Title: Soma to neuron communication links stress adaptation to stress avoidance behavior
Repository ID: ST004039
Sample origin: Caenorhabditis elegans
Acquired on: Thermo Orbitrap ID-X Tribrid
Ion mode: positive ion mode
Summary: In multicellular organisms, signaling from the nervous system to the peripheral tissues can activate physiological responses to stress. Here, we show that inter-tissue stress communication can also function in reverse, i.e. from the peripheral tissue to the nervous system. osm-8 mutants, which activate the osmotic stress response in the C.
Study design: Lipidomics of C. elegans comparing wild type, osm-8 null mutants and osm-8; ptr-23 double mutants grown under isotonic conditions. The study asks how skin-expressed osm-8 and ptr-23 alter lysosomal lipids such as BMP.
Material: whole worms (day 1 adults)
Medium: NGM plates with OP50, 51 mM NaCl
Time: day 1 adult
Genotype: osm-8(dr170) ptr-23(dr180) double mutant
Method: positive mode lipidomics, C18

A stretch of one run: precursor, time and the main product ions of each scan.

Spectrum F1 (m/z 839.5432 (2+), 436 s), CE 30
n	Peak m/z	Height
1	184.0731	100
2	667.4727	15
3	185.0771	7
4	668.4750	7
5	526.3286	6
6	850.5337	6
7	791.4633	6
8	524.3158	5
9	851.5302	3
10	792.4698	3

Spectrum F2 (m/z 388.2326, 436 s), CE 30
n	Peak m/z	Height
1	88.1122	100
2	66.2185	64
3	64.2487	61
4	138.8216	61
5	62.8695	59
6	61.3679	59
7	55.2848	58
8	291.3480	56
9	63.7530	53

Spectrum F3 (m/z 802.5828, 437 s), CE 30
n	Peak m/z	Height
1	184.0732	100
2	86.0962	4

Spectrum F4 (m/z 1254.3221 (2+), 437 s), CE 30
n	Peak m/z	Height
1	184.0731	100
2	667.4712	23
3	668.4769	19
4	850.5280	19
5	524.3137	17
6	526.3329	16
7	851.5346	12
8	791.4626	9
9	828.5541	7
10	198.0890	7

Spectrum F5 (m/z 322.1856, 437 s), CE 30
n	Peak m/z	Height
1	108.3943	100
2	242.7669	92
3	168.1420	85
4	69.5010	74

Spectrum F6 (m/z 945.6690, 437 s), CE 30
n	Peak m/z	Height
1	184.0731	100
2	524.3163	13
3	526.3286	9
4	300.0147	9
5	301.0135	8
6	302.0114	4
7	305.9841	3
8	280.3014	3
9	587.4093	3
10	165.8700	3

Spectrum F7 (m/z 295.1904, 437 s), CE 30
n	Peak m/z	Height
1	123.2620	100
2	95.6012	97
3	220.4048	95
4	75.6024	95
5	76.1388	92
6	51.2593	90
7	59.7148	87

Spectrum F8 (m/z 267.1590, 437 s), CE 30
n	Peak m/z	Height
1	164.7748	100
2	82.5886	96
3	198.7313	90
4	59.5336	88
5	62.3782	87
6	218.8962	87
7	109.4631	85
8	68.2111	85
9	55.8712	78

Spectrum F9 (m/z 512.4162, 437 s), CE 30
n	Peak m/z	Height
1	89.0596	100
2	177.1110	72
3	133.0858	72
4	70.9698	60
5	421.9609	53
6	117.9043	50
7	262.7791	48

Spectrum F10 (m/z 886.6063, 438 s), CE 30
n	Peak m/z	Height
1	184.0733	100
2	828.5524	5

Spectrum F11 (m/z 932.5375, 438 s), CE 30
n	Peak m/z	Height
1	667.4716	100
2	791.4658	36
3	146.9822	34
4	850.5461	27
5	184.0739	23
6	134.1447	13
7	927.2846	12
8	833.8947	11
9	537.9020	10
10	613.8533	10

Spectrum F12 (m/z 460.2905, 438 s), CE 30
n	Peak m/z	Height
1	159.0646	100
2	88.1122	86
3	383.3162	82
4	391.6909	64
5	212.0958	58
6	196.1211	54

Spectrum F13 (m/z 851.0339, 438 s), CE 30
n	Peak m/z	Height
1	667.4695	100
2	146.9816	75
3	668.4727	51
4	791.4613	19
5	792.4655	12
6	645.4875	8
7	646.4926	4
8	361.2728	4

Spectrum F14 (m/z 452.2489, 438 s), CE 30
n	Peak m/z	Height
1	133.0866	100
2	165.1494	80
3	89.0594	78
4	312.1145	75

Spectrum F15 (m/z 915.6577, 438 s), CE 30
n	Peak m/z	Height
1	304.2635	100
2	184.0736	84
3	424.4027	33
4	631.1240	30
5	337.3948	29
6	210.1078	26

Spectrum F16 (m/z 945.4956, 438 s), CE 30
n	Peak m/z	Height
1	184.0731	100
2	300.0142	13
3	524.3156	11
4	301.0123	9
5	526.3332	9
6	828.5470	5
7	302.0116	4
8	306.1766	4
9	525.3141	4
10	533.9290	3

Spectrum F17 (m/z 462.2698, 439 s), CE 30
n	Peak m/z	Height
1	88.1119	100
2	186.2415	66
3	232.9941	63
4	298.7692	62

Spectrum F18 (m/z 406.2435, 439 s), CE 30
n	Peak m/z	Height
1	65.0387	100
2	103.0445	96
3	366.9265	92

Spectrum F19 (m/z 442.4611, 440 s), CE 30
n	Peak m/z	Height
1	55.0835	100
2	319.8646	98
3	416.6953	93
4	230.2054	89

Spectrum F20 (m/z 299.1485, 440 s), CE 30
n	Peak m/z	Height
1	185.9854	100
2	107.6329	95
3	256.2711	93
4	58.2665	88
5	81.4963	83
6	138.9280	79

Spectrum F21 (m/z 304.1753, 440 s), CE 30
n	Peak m/z	Height
1	279.3160	100
2	253.9380	98
3	50.9114	93
4	270.7318	93
5	203.9712	90
6	196.9081	88
7	103.8921	80
8	176.0463	80

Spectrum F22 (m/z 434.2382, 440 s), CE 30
n	Peak m/z	Height
1	341.1781	100
2	76.7039	59
3	334.7104	49
4	54.2892	47
5	65.2344	46

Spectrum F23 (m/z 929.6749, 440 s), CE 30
n	Peak m/z	Height
1	184.0738	100
2	478.7301	28
3	451.0045	28
4	404.6254	27

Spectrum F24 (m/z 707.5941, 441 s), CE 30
n	Peak m/z	Height
1	707.5944	100
2	368.3522	84
3	423.3206	32
4	123.1173	15
5	140.1422	15
6	588.2464	13

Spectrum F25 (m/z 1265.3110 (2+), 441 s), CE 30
n	Peak m/z	Height
1	667.4696	100
2	668.4731	55
3	850.5323	52
4	791.4644	51
5	851.5418	38
6	792.4628	23
7	636.7469	14
8	1788.8706	14
9	669.4736	13
10	852.5438	12

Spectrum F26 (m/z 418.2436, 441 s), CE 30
n	Peak m/z	Height
1	88.1120	100
2	213.4779	85

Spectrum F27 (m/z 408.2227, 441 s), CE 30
n	Peak m/z	Height
1	332.3406	100
2	256.7550	96
3	270.8826	84
4	57.0598	83

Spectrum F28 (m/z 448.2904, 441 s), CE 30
n	Peak m/z	Height
1	88.1119	100
2	75.4942	55
3	50.2600	53
4	129.4968	52
5	133.1119	52
6	62.5487	51
7	82.4829	50
8	90.1878	50

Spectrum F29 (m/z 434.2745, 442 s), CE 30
n	Peak m/z	Height
1	341.1814	100
2	88.1118	98
3	342.1845	73
4	343.1968	68
5	308.2708	68
6	226.2707	67
7	135.8454	67
8	311.1028	63

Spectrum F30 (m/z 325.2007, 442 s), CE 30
n	Peak m/z	Height
1	123.0807	100
2	109.1010	68
3	79.0046	67
4	155.8279	63
5	135.9244	63

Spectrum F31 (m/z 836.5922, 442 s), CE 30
n	Peak m/z	Height
1	184.0731	100

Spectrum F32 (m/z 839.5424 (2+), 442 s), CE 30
n	Peak m/z	Height
1	184.0732	100
2	667.4757	11
3	185.0765	8
4	791.4598	6
5	526.3267	6
6	1082.1279	6
7	218.7272	6
8	532.5659	5
9	306.4980	5
10	583.7031	5

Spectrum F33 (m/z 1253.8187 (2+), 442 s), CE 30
n	Peak m/z	Height
1	184.0737	100
2	2136.8127	45
3	518.0830	43
4	174.1396	41
5	2362.6257	37
6	426.2779	36

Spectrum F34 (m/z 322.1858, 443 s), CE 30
n	Peak m/z	Height
1	57.0335	100
2	204.1508	89
3	187.7765	85
4	133.3151	80
5	131.5694	76
6	95.8323	73
7	50.6421	72

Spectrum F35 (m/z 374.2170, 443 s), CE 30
n	Peak m/z	Height
1	88.1120	100
2	95.1354	47
3	74.0962	47
4	116.7287	45
5	284.3074	40
6	92.4958	40

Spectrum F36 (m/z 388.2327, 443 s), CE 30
n	Peak m/z	Height
1	88.1119	100
2	60.0876	28
3	113.0601	27
4	114.1070	27
5	163.8944	24
6	224.2280	23
7	72.9296	23

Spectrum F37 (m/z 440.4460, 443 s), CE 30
n	Peak m/z	Height
1	340.3216	100
2	187.4861	89
3	119.6126	86
4	85.0159	79

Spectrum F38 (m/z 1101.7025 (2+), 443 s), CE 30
n	Peak m/z	Height
1	1084.2064	100
2	1083.7250	89
3	1084.7202	24
4	166.1592	24
5	2002.2567	15
6	650.4372	13
7	385.2703	12
8	1042.7137	11
9	438.7199	11
10	285.1792	11

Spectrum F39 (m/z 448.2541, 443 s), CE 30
n	Peak m/z	Height
1	88.1120	100
2	98.1266	34
3	406.7466	34
4	123.0803	34
5	266.1031	33
6	81.0109	33
7	173.1283	31
8	140.0408	31
9	156.8630	31

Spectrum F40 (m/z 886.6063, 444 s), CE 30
n	Peak m/z	Height
1	184.0731	100
2	184.0522	5

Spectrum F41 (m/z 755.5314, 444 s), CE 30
n	Peak m/z	Height
1	184.0731	100
2	185.0765	33
3	186.0774	21
4	86.0964	4

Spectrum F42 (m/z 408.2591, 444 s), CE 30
n	Peak m/z	Height
1	255.2701	100
2	229.1556	93
3	109.0641	87
4	243.9452	85
5	286.9387	84
6	203.0171	83
7	162.0073	79

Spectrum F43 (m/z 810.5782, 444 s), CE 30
n	Peak m/z	Height
1	184.0731	100
2	752.5178	4

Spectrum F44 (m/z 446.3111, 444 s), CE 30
n	Peak m/z	Height
1	88.1121	100
2	152.4425	34
3	96.0950	31
4	171.7122	30
5	144.1893	30

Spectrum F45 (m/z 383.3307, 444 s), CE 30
n	Peak m/z	Height
1	383.3307	100
2	173.0755	39
3	147.7610	33
4	91.0867	33
5	348.5462	31
6	67.3873	30

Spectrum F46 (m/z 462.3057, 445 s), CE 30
n	Peak m/z	Height
1	88.1121	100
2	99.0445	40
3	288.2324	40
4	97.0645	39
5	201.1625	38
6	132.1455	37
7	137.0966	36

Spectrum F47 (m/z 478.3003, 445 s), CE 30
n	Peak m/z	Height
1	88.1117	100
2	99.0439	20
3	178.4251	17
4	200.2984	16
5	66.8533	14
6	73.5941	14

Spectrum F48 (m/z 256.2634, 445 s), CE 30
n	Peak m/z	Height
1	256.2623	100
2	111.0437	22
3	68.9274	17
4	184.8934	15

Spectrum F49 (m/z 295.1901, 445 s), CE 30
n	Peak m/z	Height
1	123.0803	100
2	51.5260	87
3	174.7837	82
4	82.7795	81
5	83.2863	70

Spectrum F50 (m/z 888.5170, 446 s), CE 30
n	Peak m/z	Height
1	119.0852	100
2	184.0730	44
3	133.0652	16
4	279.1229	14
5	363.1727	12
6	263.1277	10
7	129.0551	9
8	375.1752	8

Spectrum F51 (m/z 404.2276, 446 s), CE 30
n	Peak m/z	Height
1	132.5364	100
2	175.6373	95
3	130.3458	84
4	92.8074	81

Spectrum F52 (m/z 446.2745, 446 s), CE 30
n	Peak m/z	Height
1	88.1116	100
2	126.9998	54
3	59.8530	52
4	96.2139	45
5	166.1493	42

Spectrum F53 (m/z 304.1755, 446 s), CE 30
n	Peak m/z	Height
1	171.8537	100
2	74.0351	91
3	174.2150	87
4	83.0666	87
5	225.0785	86
6	123.1174	85
7	126.0565	85
8	77.9787	84
9	50.9594	83
10	60.9653	81

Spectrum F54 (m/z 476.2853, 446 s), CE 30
n	Peak m/z	Height
1	88.1120	100
2	269.7596	74
3	68.3894	71
4	132.8199	63
5	145.7402	61
6	95.6163	58

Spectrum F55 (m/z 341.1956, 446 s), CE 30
n	Peak m/z	Height
1	97.0650	100
2	123.9936	95
3	300.1451	95

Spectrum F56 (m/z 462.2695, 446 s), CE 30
n	Peak m/z	Height
1	88.1120	100
2	99.0442	70
3	102.1274	63
4	271.8965	60
5	97.0643	56
6	230.9924	51
7	324.1800	50
8	167.0143	50
9	51.8966	48
10	295.0352	44

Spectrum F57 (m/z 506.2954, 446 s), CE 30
n	Peak m/z	Height
1	88.1121	100
2	175.8596	56
3	59.0604	56
4	468.0784	51
5	240.0039	44

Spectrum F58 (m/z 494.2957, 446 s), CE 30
n	Peak m/z	Height
1	90.1556	100
2	61.6985	94
3	133.6260	91
4	88.4500	78

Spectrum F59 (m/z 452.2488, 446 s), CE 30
n	Peak m/z	Height
1	89.0596	100
2	70.0903	81
3	56.9228	74
4	194.3431	74

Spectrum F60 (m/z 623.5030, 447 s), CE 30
n	Peak m/z	Height
1	339.2900	100
2	95.0854	80
3	623.5048	80
4	121.1011	63
5	131.0857	51
6	81.0696	47
7	109.1012	45
8	83.0852	44
9	67.0542	42
10	91.0539	42

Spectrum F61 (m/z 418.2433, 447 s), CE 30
n	Peak m/z	Height
1	88.1119	100
2	56.9144	82
3	74.0969	65
4	207.1019	64
5	344.7658	62
6	174.9892	62

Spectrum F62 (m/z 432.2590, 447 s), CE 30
n	Peak m/z	Height
1	88.1119	100
2	132.0765	44
3	200.1865	43
4	127.9297	41

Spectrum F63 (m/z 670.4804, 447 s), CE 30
n	Peak m/z	Height
1	331.1328	100
2	173.5387	81
3	387.1971	78
4	360.0620	76

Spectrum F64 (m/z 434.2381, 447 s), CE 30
n	Peak m/z	Height
1	88.1120	100
2	64.3888	63
3	65.1582	61
4	57.6255	57
5	149.0234	56
6	66.3054	56
7	114.4659	50

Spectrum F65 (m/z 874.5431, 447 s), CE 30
n	Peak m/z	Height
1	184.0733	100
2	193.8779	27
3	154.8973	22
4	364.2834	22

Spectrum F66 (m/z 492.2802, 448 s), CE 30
n	Peak m/z	Height
1	102.1276	100
2	157.1340	71
3	109.9370	69
4	59.0605	67

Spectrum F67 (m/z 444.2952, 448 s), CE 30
n	Peak m/z	Height
1	88.1120	100
2	70.6911	48
3	99.4142	44
4	86.4777	42
5	246.1633	40
6	248.1693	38

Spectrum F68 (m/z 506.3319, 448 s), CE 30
n	Peak m/z	Height
1	88.1120	100
2	59.0604	67
3	439.4124	48
4	263.7678	48
5	191.8044	47

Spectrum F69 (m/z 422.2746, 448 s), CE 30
n	Peak m/z	Height
1	201.5208	100
2	84.6405	98
3	139.9305	96
4	159.2648	93
5	210.8670	90

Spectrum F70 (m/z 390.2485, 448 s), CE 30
n	Peak m/z	Height
1	149.0232	100
2	88.1119	16
3	167.0342	16
4	166.0463	7

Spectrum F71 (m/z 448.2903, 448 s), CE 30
n	Peak m/z	Height
1	88.1120	100
2	99.0442	38
3	102.1276	24
4	268.2575	24

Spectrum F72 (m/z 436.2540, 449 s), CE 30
n	Peak m/z	Height
1	149.0227	100
2	167.0347	25
3	61.7888	21
4	60.8762	20
5	191.3223	16
6	53.7109	14
7	91.7342	14

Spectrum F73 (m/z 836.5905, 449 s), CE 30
n	Peak m/z	Height
1	184.0731	100

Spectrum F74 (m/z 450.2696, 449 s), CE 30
n	Peak m/z	Height
1	88.1119	100
2	77.6493	47
3	241.1124	46
4	110.1954	43
5	436.7461	41
6	58.3783	40
7	318.6135	38

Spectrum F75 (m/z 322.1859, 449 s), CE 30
n	Peak m/z	Height
1	203.6808	100
2	132.2857	97
3	96.8812	93
4	65.9762	92

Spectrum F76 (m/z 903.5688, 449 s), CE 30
n	Peak m/z	Height
1	184.0736	100
2	170.8457	51
3	509.7494	46
4	153.0386	44

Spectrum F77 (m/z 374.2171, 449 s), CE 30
n	Peak m/z	Height
1	123.0799	100
2	88.1118	100
3	94.1225	74
4	224.0271	68
5	70.9987	64
6	90.9773	58

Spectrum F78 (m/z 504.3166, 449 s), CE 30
n	Peak m/z	Height
1	88.1121	100
2	467.7095	45

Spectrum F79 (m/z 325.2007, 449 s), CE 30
n	Peak m/z	Height
1	131.2300	100
2	90.5278	98
3	121.1016	96
4	97.0638	94
5	112.3695	91
6	68.8389	88
7	96.4488	87

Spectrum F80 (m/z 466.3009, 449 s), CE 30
n	Peak m/z	Height
1	88.1123	100
2	93.2603	97
3	87.6190	93
4	260.9726	92
5	99.8078	91
6	162.2393	86
7	52.0540	80
8	85.4442	79

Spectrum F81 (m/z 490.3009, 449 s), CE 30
n	Peak m/z	Height
1	88.1121	100
2	113.9885	57
3	228.9314	53
4	340.7424	48

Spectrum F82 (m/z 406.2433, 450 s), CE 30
n	Peak m/z	Height
1	95.0843	100
2	148.5142	80
3	181.2634	80
4	95.5770	76
5	108.6660	73

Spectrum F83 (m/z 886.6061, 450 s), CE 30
n	Peak m/z	Height
1	184.0733	100
2	621.8802	6
3	380.2926	5
4	134.5560	5

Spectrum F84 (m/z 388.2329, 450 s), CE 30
n	Peak m/z	Height
1	88.1120	100
2	59.0602	28
3	75.3095	26
4	75.3148	24
5	109.4167	23
6	85.8011	22
7	114.8362	20
8	67.8534	20

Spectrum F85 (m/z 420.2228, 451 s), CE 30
n	Peak m/z	Height
1	101.0593	100
2	330.1262	91
3	299.7549	85
4	171.9577	84
5	116.9614	80
6	173.0822	78

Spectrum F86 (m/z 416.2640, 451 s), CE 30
n	Peak m/z	Height
1	88.1117	100
2	81.5410	66
3	155.3546	57
4	214.2552	54
5	122.6353	52

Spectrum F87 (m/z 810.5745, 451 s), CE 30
n	Peak m/z	Height
1	184.0731	100
2	627.4984	5
3	810.5630	3

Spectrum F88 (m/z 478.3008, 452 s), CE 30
n	Peak m/z	Height
1	88.1119	100
2	108.3847	19
3	89.2743	18
4	148.6910	18
5	72.2451	17
6	125.6381	16
7	95.9066	16

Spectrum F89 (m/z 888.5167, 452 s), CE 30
n	Peak m/z	Height
1	184.0727	100
2	185.0767	22
3	879.2754	12
4	830.5558	12
5	119.0857	11

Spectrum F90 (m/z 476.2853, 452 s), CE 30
n	Peak m/z	Height
1	59.0603	100
2	245.1322	68
3	189.1922	65
4	71.0864	62

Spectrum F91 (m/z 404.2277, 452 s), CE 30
n	Peak m/z	Height
1	88.1119	100
2	123.0806	40
3	143.1604	38
4	96.9122	38
5	62.9457	34
6	100.9971	32

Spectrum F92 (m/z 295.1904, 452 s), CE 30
n	Peak m/z	Height
1	284.8690	100
2	134.4621	98
3	230.4306	96
4	173.5701	88
5	51.3811	88

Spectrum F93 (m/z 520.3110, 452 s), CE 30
n	Peak m/z	Height
1	493.0158	100
2	88.1118	88
3	422.0670	78
4	97.0643	76

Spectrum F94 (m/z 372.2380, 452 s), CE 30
n	Peak m/z	Height
1	88.1122	100
2	133.0766	66
3	134.0798	46
4	335.0700	30

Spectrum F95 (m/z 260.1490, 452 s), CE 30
n	Peak m/z	Height
1	153.1109	100
2	136.0426	90
3	68.9083	87
4	67.5765	81
5	102.8025	78

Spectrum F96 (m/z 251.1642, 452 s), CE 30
n	Peak m/z	Height
1	68.7626	100
2	50.3729	88
3	157.0299	86
4	168.5584	83
5	163.1092	82
6	115.4515	80
7	200.0264	80

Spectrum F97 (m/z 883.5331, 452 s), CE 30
n	Peak m/z	Height
1	184.0743	100
2	339.2896	53
3	618.4542	40
4	819.3730	32
5	116.0555	31
6	232.8567	30
7	198.8297	28
8	689.3975	28
9	120.8568	28
10	166.8528	28

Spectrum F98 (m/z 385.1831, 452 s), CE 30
n	Peak m/z	Height
1	97.0646	100
2	109.0646	48
3	342.9337	47
4	88.1122	45
5	236.9526	45
6	189.9770	45
7	73.0798	43
8	149.8375	42
9	312.7286	40

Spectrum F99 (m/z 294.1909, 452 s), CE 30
n	Peak m/z	Height
1	260.5063	100
2	54.9981	99
3	226.2935	97
4	52.7903	93
5	90.8075	93
6	88.0054	86
7	101.0607	85
8	85.5925	79

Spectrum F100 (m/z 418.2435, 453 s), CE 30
n	Peak m/z	Height
1	109.1280	100
2	71.0399	98
3	415.2919	96
4	249.3108	96
5	58.9513	95
6	260.3210	93
7	137.1124	92
8	258.7177	91
9	266.1025	90
10	373.7916	90
